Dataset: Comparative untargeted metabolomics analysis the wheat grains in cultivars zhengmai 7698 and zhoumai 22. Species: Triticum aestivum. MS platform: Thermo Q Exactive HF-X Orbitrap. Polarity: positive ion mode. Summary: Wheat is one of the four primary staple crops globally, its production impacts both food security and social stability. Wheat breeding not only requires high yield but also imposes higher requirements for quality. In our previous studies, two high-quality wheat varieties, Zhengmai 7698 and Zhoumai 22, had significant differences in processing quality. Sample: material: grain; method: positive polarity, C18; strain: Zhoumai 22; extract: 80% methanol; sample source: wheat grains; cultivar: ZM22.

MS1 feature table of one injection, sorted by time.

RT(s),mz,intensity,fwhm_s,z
384,739.4014,4.6e6,5,-
384,487.1048,4.3e6,5,-
384,222.0725,4.1e6,5,-
384,313.1770,3.8e6,7,-
384,477.1492,1.2e7,5,1
384,451.2296,1.1e7,5,1
384,238.0854,9.4e6,5,2
384,410.1393,6.5e6,4,-
384,195.1017,6.4e6,4,-
384,410.1322,6.0e6,5,-
384,857.3043,3.8e6,2,-
385,811.3080,1.0e7,6,1
385,773.3558,8.5e6,6,1
385,611.3031,7.9e6,6,1
385,109.0650,5.3e6,5,-
386,291.2680,9.6e6,5,1
386,275.0888,9.5e6,4,-
386,432.2377,8.4e6,9,1
386,435.2838,6.6e6,6,-
386,311.2191,2.2e7,5,1
386,511.3239,9.4e6,6,1
386,380.2489,8.5e6,18,-
387,613.3191,2.5e7,6,1
387,289.2524,6.8e6,7,1
387,450.2903,2.6e7,4,1
387,321.2423,1.4e7,8,1
387,409.1355,4.9e6,4,-
387,410.3411,4.8e6,5,-
388,361.2347,2.8e7,5,1
388,180.1359,1.9e7,4,1
388,263.1254,1.6e7,5,1
388,509.3083,1.6e7,10,1
388,365.3160,1.1e7,5,1
388,253.1410,8.1e6,4,-
388,383.3267,7.1e6,4,1
388,232.1309,9.8e6,3,-
388,405.3088,6.9e6,5,1
389,363.2505,1.8e7,14,1
389,615.3348,1.3e7,5,1
389,242.2115,1.2e7,4,-
389,509.2761,6.0e6,4,1
389,759.3771,4.3e6,5,1
390,446.3628,6.9e6,5,1
390,428.3523,4.6e6,13,1
391,417.2728,1.8e7,5,1
391,352.9839,9.5e6,4,-
391,213.1462,6.8e6,5,-
391,327.0082,5.7e6,4,-
391,329.0052,4.8e6,4,-
391,179.1067,1.9e7,4,1
391,221.1512,1.7e7,3,1
391,322.1059,4.3e6,5,-
392,407.2404,2.8e7,10,1
392,412.3564,2.3e7,5,1
392,787.4505,9.7e6,4,1
392,223.0638,7.3e6,14,-
393,527.3189,1.6e7,6,1
393,247.1305,9.8e6,9,1
393,393.2246,9.7e6,10,1
393,344.2585,8.6e6,5,1
393,225.1487,4.5e6,4,-
393,779.5669,3.9e6,3,-
393,133.0346,1.5e7,60,-
393,375.3218,1.2e7,5,1
393,458.3629,8.9e6,9,1
394,205.1201,1.7e7,3,1
394,183.1382,1.0e7,3,-
394,359.3268,5.9e6,4,-
394,414.3739,3.9e6,4,-
394,505.3345,3.9e6,5,-
394,437.1936,2.2e7,4,1
394,419.2882,2.1e7,4,1
394,261.1463,1.2e7,5,1
394,440.3522,7.2e6,10,1
394,239.1254,4.0e6,5,-
395,529.3345,6.9e6,5,1
395,363.3007,2.5e7,4,1
395,334.2351,1.8e7,20,1
395,389.2775,6.2e6,7,-
395,235.1321,4.3e6,6,-
395,410.3416,3.9e6,5,1
396,257.1149,1.4e7,5,1
396,311.1853,1.1e7,4,1
396,309.2050,1.0e7,12,1
396,355.1499,6.4e6,5,1
396,441.3300,4.4e6,6,1
396,419.3479,4.2e6,5,-
396,209.1177,3.8e6,4,-
397,158.1540,2.9e7,4,1
397,337.2349,2.3e7,5,1
397,180.1359,6.4e6,5,-
397,292.1884,4.1e6,5,-
397,406.3526,1.3e7,4,1
397,384.3082,1.3e7,3,1
398,293.2109,2.1e7,5,1
398,256.2635,2.0e7,5,1
398,249.1098,1.4e7,5,1
398,355.1856,1.4e7,5,1
398,275.2005,1.4e7,6,1
398,237.1123,6.6e6,5,-
398,255.0650,4.9e6,4,-
398,423.1778,4.9e6,8,-
398,228.2687,4.3e6,4,-
398,349.1984,2.7e7,5,1
398,277.1793,8.0e6,5,1
398,299.1616,6.8e6,4,-
398,381.1946,5.2e6,4,-
398,181.0496,4.1e6,5,-
399,317.1723,1.6e7,5,1
399,334.2950,4.8e6,5,-
399,276.1935,4.5e6,4,-
399,174.1278,4.1e6,5,-
399,339.1545,3.8e6,4,-
399,350.2298,1.3e7,5,1
399,277.0718,1.2e7,23,-
399,263.1255,8.2e6,4,-
399,332.2196,8.0e6,14,1
399,308.2196,7.0e6,4,-
399,211.1305,5.2e6,4,-
399,272.2585,4.3e6,4,-
400,277.2161,1.3e7,5,1
400,237.1461,9.6e6,4,1
400,357.2015,8.7e6,5,1
400,249.1825,7.4e6,4,-
400,295.2267,6.6e6,5,1
400,278.2092,4.3e6,4,-
401,290.2689,2.3e7,4,1
401,460.3782,1.3e7,4,1
401,393.2244,1.2e7,5,1
401,423.3191,6.2e6,4,-
401,291.1953,1.8e7,5,1
401,353.1698,1.0e7,4,1
401,442.3676,8.7e6,5,1
402,383.3268,5.7e6,5,-
402,867.3711,1.3e7,5,-
402,460.2687,1.2e7,8,1
402,644.4512,1.0e7,3,1
402,401.3373,4.1e6,6,1
402,376.2462,3.7e6,5,-
403,505.1806,2.1e7,5,1
403,281.1383,2.0e7,5,1
403,823.3293,1.5e7,3,1
403,521.1461,1.1e7,5,1
403,846.4416,9.4e6,4,1
403,287.0912,7.1e6,5,-
403,236.0881,6.4e6,4,2
403,367.3321,5.3e6,5,-
403,227.0703,5.3e6,5,-
403,531.2731,5.2e6,3,-
403,221.5853,4.8e6,6,-
403,599.3402,4.6e6,4,-
403,115.0544,4.5e6,6,-
403,117.0701,4.1e6,6,-
403,295.1177,3.9e6,5,-
404,243.0960,2.5e7,5,2
404,135.0804,2.3e7,5,1
404,434.1848,1.9e7,3,2
404,252.1012,1.1e7,5,2
404,227.0829,1.0e7,5,2
404,267.1567,8.5e6,5,-
404,245.0808,7.9e6,5,-
404,438.1675,6.6e6,5,-
404,397.2003,4.9e6,5,1
404,107.0858,4.7e6,6,-
404,259.1091,4.3e6,5,2
404,133.0647,4.1e6,5,-
404,385.3424,8.6e6,6,1
404,483.1858,8.4e6,5,1
404,355.2455,5.9e6,5,-
404,868.3743,5.7e6,5,-
404,514.3155,3.8e6,9,-
405,437.2282,2.3e7,5,1
405,249.1097,1.4e7,5,1
405,437.1370,8.6e6,5,-
405,437.2592,4.8e6,5,-
405,369.2628,6.4e6,5,-
406,287.1616,2.9e7,4,1
406,265.1781,1.5e7,15,1
406,253.1409,6.8e6,4,-
406,428.3532,4.7e6,5,1
406,425.2501,4.6e6,6,-
406,414.3729,2.9e7,4,1
406,170.0964,7.0e6,4,-
406,285.1436,6.0e6,6,-
406,259.1305,6.0e6,5,-
406,392.2541,4.9e6,4,1
407,414.2362,1.9e7,4,1
407,397.3052,1.6e7,6,1
407,428.3895,8.3e6,5,1
408,375.3218,8.0e6,4,1
408,419.2888,4.8e6,8,-
408,319.1878,1.9e7,4,1
408,817.4972,6.2e6,3,1
409,363.3003,2.5e7,4,1
409,424.3569,1.4e7,5,1
409,416.3890,9.1e6,4,1
409,289.1408,6.5e6,4,-
409,221.1511,5.4e6,6,-
409,395.2889,5.3e6,6,1
409,294.2040,4.6e6,4,-
409,391.2091,3.9e6,4,-
409,345.2401,3.9e6,5,-
409,273.1459,3.8e6,4,-
409,315.1565,9.3e6,4,1
409,275.1615,4.6e6,5,-
410,239.6644,2.0e7,5,-
410,273.1095,1.6e7,5,1
410,434.2586,9.2e6,5,1
410,463.2980,7.6e6,4,-
410,448.2749,5.8e6,5,-
410,477.3128,3.7e6,5,-
410,365.3161,3.7e6,5,-
411,373.2110,1.3e7,4,1
411,449.2821,7.7e6,5,-
411,327.1225,3.9e6,5,-
411,409.1254,2.7e7,5,1
411,411.3619,1.3e7,43,-
411,181.1223,7.7e6,4,-
411,309.1225,7.5e6,4,-
411,121.0285,6.8e6,4,-
411,203.1042,5.5e6,5,-
411,304.2994,5.4e6,4,-
411,311.0802,4.7e6,4,-
412,310.2352,7.1e6,5,-
412,367.2456,6.7e6,9,1
412,352.2454,3.7e6,10,-
413,310.2714,2.1e7,5,1
413,332.3157,7.3e6,5,1
414,473.2416,6.0e6,4,1
414,421.2553,3.7e6,5,1
414,371.2790,2.1e7,4,1
414,297.2423,1.9e7,4,1
414,353.2682,1.0e7,5,1
414,315.2529,9.4e6,4,-
414,261.2213,8.4e6,4,1
414,251.1617,5.7e6,15,-
414,427.2453,3.8e6,5,-
415,353.1997,2.2e7,4,1
415,347.1827,5.5e6,5,-
415,385.2251,4.8e6,4,-
415,347.1250,4.5e6,5,-
415,336.2507,1.8e7,24,1
415,278.2091,7.9e6,8,1
415,347.2198,4.1e6,14,-
416,206.1516,8.6e6,5,-
416,184.1697,8.4e6,5,-
417,433.3440,2.1e7,31,1
417,288.1483,7.1e6,4,-
417,390.2611,4.7e6,5,-
417,256.2635,3.9e6,5,-
418,401.2779,8.2e6,5,1
418,361.2847,4.2e6,5,1
418,495.3444,1.0e7,4,1
418,441.2727,4.8e6,4,-
418,525.3029,4.2e6,9,1
419,365.2663,1.1e7,6,1
419,297.1963,1.1e7,4,1
419,319.1783,5.2e6,4,-
420,430.4048,1.7e7,5,1
420,299.1618,7.9e6,4,1
420,360.2509,6.5e6,5,1
421,381.2612,2.7e7,5,1
421,442.3681,8.7e6,5,1
421,351.1203,4.9e6,4,-
421,281.1725,4.1e6,5,-
421,243.1357,1.8e7,4,1
422,277.2163,1.1e7,8,1
422,351.1843,7.6e6,5,1
422,295.2266,6.0e6,13,1
422,429.2732,5.1e6,4,1
422,417.3088,4.0e6,5,1
422,338.2665,1.8e7,6,1
422,567.2930,1.5e7,5,1
422,426.3730,6.4e6,5,1
422,311.2014,5.9e6,48,-
422,451.2094,3.9e6,7,1
423,351.2140,1.3e7,9,1
423,383.2771,6.5e6,5,1
423,430.3679,6.0e6,4,1
424,425.3349,8.9e6,4,1
424,297.1857,6.8e6,39,-
424,223.0638,6.7e6,6,-
424,361.2349,6.6e6,10,1
424,387.3580,3.9e6,4,-
425,409.3400,5.1e6,4,1
425,267.1931,6.9e6,5,-
426,493.2805,2.6e7,5,1
426,537.2448,1.6e7,5,1
426,531.2369,9.4e6,5,1
426,367.2819,7.2e6,5,1
426,441.2247,6.8e6,5,1
426,374.2333,6.0e6,4,1
426,1007.5364,4.8e6,4,1
427,507.2925,4.2e6,5,1
427,317.1723,1.5e7,4,1
428,395.2882,2.1e7,5,1
428,290.2090,1.5e7,9,1
428,355.2953,1.2e7,5,1
428,373.3060,4.6e6,5,-
428,238.1777,7.0e6,4,1
429,331.1879,9.9e6,6,1
429,389.2298,8.7e6,10,1
430,357.2013,1.4e7,7,1
430,383.2099,5.3e6,6,1
431,301.1774,2.5e7,4,1
431,302.3053,8.5e6,4,1
431,323.1594,5.2e6,5,-
431,279.2318,3.0e7,4,1
431,385.2258,1.4e7,4,1
431,353.1997,1.2e7,4,1
431,297.2424,8.7e6,4,1
431,315.2530,4.5e6,4,-
431,311.2581,4.4e6,4,-
431,227.1156,4.3e6,130,-
431,261.1376,3.9e6,4,-
432,299.1618,1.2e7,4,1
432,555.3134,9.3e6,5,1
432,277.1796,7.1e6,4,1
432,351.2527,5.9e6,5,1
432,437.3391,5.8e6,30,1
433,393.2616,1.0e7,5,1
433,294.2416,9.6e6,14,-
433,360.2508,7.3e6,7,1
433,186.1854,4.0e6,4,-
434,367.2455,6.9e6,13,1
434,431.2767,4.2e6,5,1
435,257.1513,1.6e7,4,1
435,574.3117,5.0e6,5,1
435,552.3297,4.4e6,5,1
436,444.3836,9.6e6,4,1
436,351.0905,8.1e6,47,-
436,558.3167,7.0e6,7,-
437,362.2665,1.5e7,7,1
437,403.2934,4.0e6,5,-
437,220.1673,1.0e7,5,1
437,198.1854,7.0e6,5,1
438,249.1850,2.8e7,4,1
438,271.1669,2.3e7,4,1
438,303.0991,6.8e6,4,1
438,431.3247,5.0e6,5,1
438,350.2664,4.7e6,27,-
438,332.3159,4.6e6,10,-
438,313.1772,4.2e6,14,-
438,288.1935,3.8e6,5,-
439,298.2741,6.5e6,9,1
440,208.1673,2.2e7,4,1
440,278.2479,1.6e7,9,1
440,246.1466,1.2e7,5,1
440,295.1881,6.4e6,5,-
440,395.2770,6.1e6,4,1
440,245.1749,4.8e6,4,-
440,413.2872,4.8e6,4,1
440,265.1775,4.2e6,5,-
440,350.2094,4.0e6,8,-
441,181.0384,1.6e7,149,-
441,389.2661,1.2e7,5,1
441,529.2786,5.7e6,5,1
441,332.2195,5.5e6,7,1
441,121.0174,5.0e6,124,-
441,301.2137,4.9e6,8,1
442,365.2774,1.4e7,4,1
442,239.1618,7.6e6,5,1
442,240.2322,5.6e6,5,1
442,343.2954,5.5e6,5,1
442,369.2614,4.3e6,7,-
443,431.2883,1.3e7,5,1
444,291.1931,1.2e7,5,1
444,274.1777,3.9e6,4,-
444,332.3158,1.1e7,4,1
444,339.2506,8.3e6,8,1
445,272.2947,1.2e7,4,1
445,479.2976,1.2e7,4,1
445,351.2515,9.3e6,8,1
445,310.2351,4.8e6,5,-
445,451.3545,4.8e6,25,-
447,301.1206,3.9e6,9,-
447,303.1469,1.1e7,9,-
447,280.1624,4.4e6,9,-
447,291.2294,3.9e6,6,-
448,445.3038,7.9e6,5,1
448,251.1981,7.3e6,4,-
448,301.1247,4.2e6,9,-
448,409.2559,2.2e7,5,1
449,463.2064,2.4e7,6,1
449,282.2791,1.5e7,14,1
449,191.0856,1.2e7,4,1
449,355.2266,1.2e7,5,1
449,535.2214,1.1e7,4,1
449,327.2317,8.9e6,5,1
449,321.1671,6.6e6,4,1
449,341.2473,5.4e6,4,1
449,423.2140,4.7e6,5,-
449,338.3029,4.6e6,4,-
449,485.1885,4.1e6,7,1
449,436.2692,4.0e6,8,1
450,353.2683,1.2e7,5,1
450,879.4971,7.8e6,80,-
450,277.1199,7.6e6,4,1
450,262.1778,5.1e6,6,-
451,599.5031,4.7e6,91,1
